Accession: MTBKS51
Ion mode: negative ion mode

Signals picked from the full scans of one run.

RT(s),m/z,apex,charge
43,500.925,5.7e2,-
43,516.900,4.8e2,1
43,402.921,4.6e2,1
43,502.922,4.2e2,-
43,174.959,3.2e2,-
43,386.947,3.1e2,-
43,503.916,2.0e2,-
43,631.882,1.7e2,-
43,418.899,1.5e2,1
43,744.865,1.5e2,-
43,130.977,1.1e2,-
43,618.893,1.1e2,-
43,634.874,9.3e1,-
43,288.940,5.9e2,-
43,274.962,3.6e2,1
43,114.990,3.6e2,-
43,501.927,3.2e2,-
43,386.942,2.9e2,-
43,630.883,2.5e2,-
43,532.880,2.0e2,1
43,632.882,1.9e2,-
43,616.902,1.9e2,-
43,614.906,1.9e2,-
43,646.856,1.6e2,-
43,387.947,1.5e2,-
43,304.918,1.4e2,-
43,290.943,1.3e2,-
43,760.837,1.2e2,1
43,728.882,9.3e1,-
43,876.822,8.9e1,-
44,648.859,1.2e2,-
44,747.851,1.0e2,-
44,115.993,8.1e1,-
44,289.947,1.3e2,-
46,242.943,9.4e2,-
46,158.980,8.8e2,1
46,326.906,7.9e2,-
46,410.867,6.3e2,-
46,412.868,2.9e2,-
46,328.907,2.6e2,-
46,662.754,2.1e2,-
46,296.886,1.3e3,-
47,380.847,1.3e3,-
47,548.771,1.3e3,-
47,716.693,9.9e2,-
47,632.731,9.8e2,-
47,884.616,7.2e2,-
47,802.656,6.6e2,-
47,212.925,6.0e2,-
47,718.691,5.9e2,-
47,550.770,5.9e2,-
47,634.729,5.6e2,-
47,886.619,5.3e2,-
47,968.583,5.1e2,-
47,466.807,4.8e2,-
47,382.847,4.8e2,-
47,1052.541,4.6e2,-
47,298.887,4.0e2,-
47,1222.461,4.0e2,-
47,1136.502,3.7e2,-
47,720.697,1.8e2,-
47,112.989,1.6e2,-
47,364.874,1.4e2,-
47,552.770,1.4e2,-
47,1305.424,1.4e2,-
47,214.925,1.0e2,-
47,130.962,2.8e2,-
47,129.969,1.0e2,-
48,808.610,1.0e3,-
48,722.650,9.1e2,-
48,470.767,8.0e2,-
48,638.689,8.0e2,-
48,892.575,7.7e2,-
48,724.649,5.7e2,-
48,896.536,5.5e2,-
48,982.500,3.9e2,-
48,1144.464,3.3e2,-
48,1148.433,2.9e2,-
48,978.534,2.7e2,-
48,1226.434,2.4e2,-
48,1231.406,9.1e1,-
48,1300.399,8.0e1,-
48,128.961,2.8e3,-
48,218.882,5.8e2,-
48,728.613,5.3e2,-
48,560.691,4.3e2,-
48,646.649,3.2e2,-
48,388.806,2.9e2,-
48,902.506,2.4e2,-
48,1360.337,1.1e2,-
49,257.072,2.6e2,-
49,104.036,6.7e2,-
49,173.107,4.6e2,-
49,131.085,1.6e2,-
50,131.048,6.0e2,-
50,132.032,1.1e3,-
50,145.062,1.1e3,-
50,108.906,6.1e2,-
50,110.903,4.4e2,-
50,333.064,3.5e2,-
